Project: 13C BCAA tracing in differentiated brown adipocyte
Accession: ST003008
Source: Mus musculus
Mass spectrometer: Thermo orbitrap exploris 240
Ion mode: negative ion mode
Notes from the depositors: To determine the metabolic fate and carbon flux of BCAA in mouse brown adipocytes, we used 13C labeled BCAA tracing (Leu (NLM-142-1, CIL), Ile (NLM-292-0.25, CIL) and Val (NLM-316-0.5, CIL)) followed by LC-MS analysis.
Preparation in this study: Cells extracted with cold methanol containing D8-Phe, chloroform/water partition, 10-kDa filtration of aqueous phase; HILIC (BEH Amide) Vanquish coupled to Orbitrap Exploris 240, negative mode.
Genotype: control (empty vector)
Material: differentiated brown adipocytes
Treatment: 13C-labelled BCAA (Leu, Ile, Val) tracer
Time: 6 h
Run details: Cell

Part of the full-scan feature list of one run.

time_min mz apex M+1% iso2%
8.81 397.0405 8.6e4 - -
8.81 320.0624 8.5e4 - -
8.81 265.0572 7.1e4 - -
8.83 112.9856 8.0e5 - -
8.84 154.9474 6.2e5 - -
8.84 278.0006 5.5e5 - -
8.84 179.0381 2.0e5 - -
8.90 119.0350 4.2e5 - -
8.91 116.9286 5.9e5 - -
8.91 121.0295 1.5e5 - -
8.92 304.1880 8.3e4 - -
8.94 101.0244 2.3e5 - -
8.94 121.0885 2.0e5 - -
8.94 355.9774 1.3e5 - -
8.94 323.1462 1.1e5 - -
8.98 116.9286 6.1e5 - -
8.98 179.0381 2.2e5 - -
9.02 112.9856 8.0e5 - -
9.02 154.9474 6.5e5 - -
9.05 247.9900 1.8e5 - -
9.05 246.9812 1.0e5 - -
9.05 192.9553 7.0e4 - -
9.06 116.9286 6.2e5 - -
9.09 133.0143 8.5e5 - -
9.09 117.9287 7.6e4 - -
9.21 179.0381 2.2e5 - -
9.24 208.9346 9.1e5 - -
9.24 201.0255 6.4e5 - -
9.24 94.9806 2.3e5 - -
9.25 192.9114 2.1e5 - -
9.29 154.9474 7.2e5 - -
9.29 196.9943 4.5e5 - -
9.32 133.0143 8.0e5 - -
9.39 116.9286 5.7e5 - -
9.42 133.0143 7.6e5 - -
9.43 202.0822 1.6e5 - -
9.49 165.0193 1.1e5 - -
9.50 283.0287 2.4e5 - -
9.50 223.0200 2.4e5 - -
9.50 305.0233 1.3e5 - -
9.51 293.1760 1.4e5 - -
9.51 184.0285 7.8e4 - -
9.51 244.9611 7.8e4 - -
9.53 192.9114 2.1e5 - -
9.54 154.9474 7.6e5 - -
9.54 179.0381 2.3e5 - -
9.55 166.9837 3.8e5 - -
9.55 227.0049 2.7e5 - -
9.55 156.9908 1.0e5 - -
9.55 364.8888 9.0e4 - -
9.57 350.8600 1.9e5 - -
9.58 195.9058 6.5e5 - -
9.60 119.0350 4.4e5 - -
9.61 196.9943 5.2e5 - -
9.61 203.0231 1.1e5 - -
9.62 154.9474 7.9e5 - -
9.62 173.9575 6.7e5 - -
9.62 236.9531 4.0e5 15 -
9.62 179.0381 2.2e5 - -
9.64 234.9759 1.1e5 - -
9.65 112.9856 8.3e5 - -
9.66 116.9286 5.5e5 - -
9.68 174.9621 9.8e4 - -
9.69 201.0255 6.8e5 - -
9.69 263.0126 7.4e4 - -
9.73 116.9286 5.0e5 - -
9.73 119.0350 4.2e5 - -
9.75 154.9474 8.1e5 - -
9.75 174.9547 4.5e5 - -
9.75 73.0295 2.7e5 - -
9.75 365.0312 1.2e5 - -
9.76 155.9469 8.3e4 - -
9.77 75.0088 2.3e5 - -
9.77 237.9502 1.5e5 - -
9.77 202.0264 8.9e4 23 -
9.79 392.9073 7.8e4 - -
9.80 233.9243 1.9e5 13 -
9.80 683.2679 1.5e5 23 -
9.81 112.9856 8.3e5 - -
9.81 166.9837 4.1e5 - -
9.81 233.9787 1.4e5 - -
9.81 123.9021 9.4e4 - -
9.81 174.9924 9.3e4 - -
9.83 381.0092 8.7e4 - -
9.83 325.9675 7.9e4 - -
9.86 391.9079 2.9e5 - -
9.86 234.9215 1.2e5 - -
9.86 295.9205 1.0e5 - -
9.87 166.9837 3.8e5 - -
9.87 292.9460 1.9e5 - -
9.87 161.0455 1.8e5 - -
9.87 299.0064 1.7e5 - -
9.88 73.0295 2.7e5 - -
9.90 126.9051 1.8e5 - -
9.91 114.9363 9.9e4 - -
9.91 332.8596 8.5e4 18 -
9.92 310.9022 5.2e5 - -
9.92 119.0350 4.6e5 - -
9.92 292.8916 2.1e5 - -
9.92 311.9018 1.1e5 15 -
9.92 287.9117 7.8e4 - -
9.92 312.8991 7.2e4 - -
9.94 254.9611 2.5e5 - -
9.94 304.9280 7.8e4 - -
9.94 330.8616 7.1e4 - -
9.95 112.9856 8.7e5 - -
9.95 210.9316 7.5e5 - -
9.95 286.9121 5.1e5 - -
9.95 235.1816 2.7e5 14 -
9.95 254.8820 2.3e5 - -
9.95 252.8842 2.2e5 - -
9.95 288.9091 2.2e5 - -
9.95 209.9342 1.7e5 21 38
9.95 250.9816 1.4e5 - -
9.95 370.8683 1.0e5 28 17
9.95 256.9613 8.4e4 - -
9.97 154.9474 6.4e5 - -
9.97 191.0198 4.1e5 - -
9.98 336.9644 8.9e4 - -
9.99 88.9880 1.7e5 - -
10.01 179.0381 2.6e5 - -
10.01 162.9559 1.6e5 - -
10.01 96.9601 9.4e4 - -
10.01 475.8422 8.4e4 - -
10.01 164.9514 7.3e4 - -
10.02 414.8755 2.5e5 - -
10.02 394.9741 1.9e5 12 40
10.02 252.9244 1.5e5 - -
10.02 396.8647 1.4e5 36 25
10.02 348.9342 1.2e5 24 18
10.06 474.8425 2.3e5 - -
10.09 181.0094 1.1e5 - -
10.09 360.9343 9.8e4 23 16
10.10 340.9242 1.8e5 - -
10.12 119.0350 3.2e5 - -
10.12 337.8983 2.4e5 - -
10.12 338.8948 1.4e5 - -
10.13 418.9012 2.2e5 - -
10.15 335.9023 2.8e5 - -
10.17 336.8986 1.1e6 - -
10.19 112.9858 6.5e5 - -
10.21 439.8756 7.4e4 - -
10.23 417.9047 8.0e4 - -
10.27 440.8721 1.3e5 33 -
10.30 277.9314 1.2e5 14 -
10.31 275.9354 1.8e5 - -
10.33 276.9317 6.6e5 - -
10.33 258.9211 3.3e5 - -
10.33 404.9414 8.1e4 26 -
10.35 379.9086 1.3e5 - -
10.37 146.9660 4.5e5 - -
10.37 380.9049 2.3e5 28 16
10.40 343.8981 1.1e5 - -
10.42 484.8791 6.9e4 32 19
10.45 212.0751 8.4e4 - -
10.47 339.9267 8.6e5 - -
10.47 356.9410 2.9e5 - -
10.47 338.9304 2.2e5 - -
10.47 383.9338 1.8e5 19 16
10.47 198.9544 1.3e5 - -
10.47 341.9236 9.9e4 - -
10.48 303.9971 3.5e5 - -
10.48 279.9606 1.2e5 - -
10.48 382.9375 8.3e4 - -
10.48 303.0007 8.2e4 - -
10.48 461.9116 8.0e4 24 -
10.48 407.9702 7.3e4 15 -
10.49 96.9774 3.9e5 - -
10.49 330.9191 1.7e5 - -
10.49 156.9985 1.1e5 - -
10.49 332.9161 7.5e4 - -
10.51 91.0401 6.8e5 4 -
10.51 299.9718 1.0e5 - -
10.51 257.9248 9.5e4 - -
10.51 222.9907 7.8e4 - -
10.52 300.9681 4.0e5 - -
10.52 179.0381 3.4e5 - -
10.52 241.0013 1.2e5 - -
10.54 162.9824 2.0e5 - -
10.54 71.0138 8.0e4 - -
10.55 76.9700 9.5e5 - -
10.55 156.9985 1.1e5 - -
10.58 89.0244 7.3e5 - -
10.60 159.0094 1.4e5 - -
10.60 202.0833 1.1e5 - -
10.64 96.9774 4.9e5 - -
10.66 137.9406 7.6e5 4 -
10.66 95.9802 7.3e5 - -
10.66 94.0047 1.8e5 - -
10.67 162.9824 2.2e5 - -
10.69 121.0295 3.6e5 - -
10.73 135.0452 1.4e5 - -
10.74 96.9698 5.0e5 - -
10.74 151.0612 3.5e5 - -
10.75 89.0244 7.2e5 - -
10.75 98.9668 1.8e5 - -
10.82 85.0295 2.6e5 - -
10.84 95.9802 7.7e5 - -
10.84 154.9474 6.0e5 - -
10.86 194.9059 2.2e5 - -
10.89 95.9802 8.2e5 - -
10.89 96.9774 5.4e5 - -
10.95 151.0612 3.5e5 - -
10.96 96.9698 3.6e5 - -
11.04 156.0014 2.1e5 - -
11.08 151.0612 3.5e5 - -
11.10 179.0381 3.5e5 - -
11.12 137.9406 4.9e5 - -
11.14 159.0095 2.5e5 8 -
11.18 96.9774 5.2e5 - -
11.18 179.0381 4.0e5 - -
11.19 159.0094 2.3e5 9 -
11.19 156.9985 1.4e5 - -
11.21 151.0612 3.1e5 - -
11.22 156.0013 2.1e5 - -
11.25 95.9802 7.8e5 - -
11.29 154.9474 6.9e5 - -
11.30 96.9774 5.1e5 - -
11.32 173.9575 4.9e5 - -
11.34 156.0013 2.2e5 - -
11.34 156.9985 1.5e5 - -
11.36 179.0381 4.1e5 - -
11.36 182.9886 2.9e5 - -
11.37 159.0095 2.5e5 - -
11.38 176.9836 2.1e5 - -
11.41 73.0295 5.3e5 - -
11.41 156.9985 1.6e5 - -
11.44 146.9660 9.4e5 - -
11.44 89.0244 7.1e5 - -
11.44 179.0381 4.0e5 - -
11.45 137.9406 4.3e5 - -
11.45 117.9287 2.1e5 - -
11.45 162.9824 2.0e5 - -
11.48 141.0170 2.0e5 - -
11.51 95.9802 6.5e5 - -
11.52 154.9474 6.4e5 - -
11.52 182.9886 3.3e5 - -
11.53 156.9985 1.4e5 - -
11.63 159.0095 2.3e5 - -
11.63 176.9837 2.2e5 - -
11.64 146.9660 1.1e6 - -
11.66 117.9287 2.3e5 - -
11.67 95.9802 5.5e5 - -
11.71 156.9985 1.5e5 - -
11.75 182.9886 3.3e5 - -
11.77 117.9287 2.4e5 - -
11.78 146.9660 1.1e6 - -
11.79 96.9774 3.9e5 - -
11.81 89.0244 7.4e5 - -
11.85 159.0095 1.9e5 - -
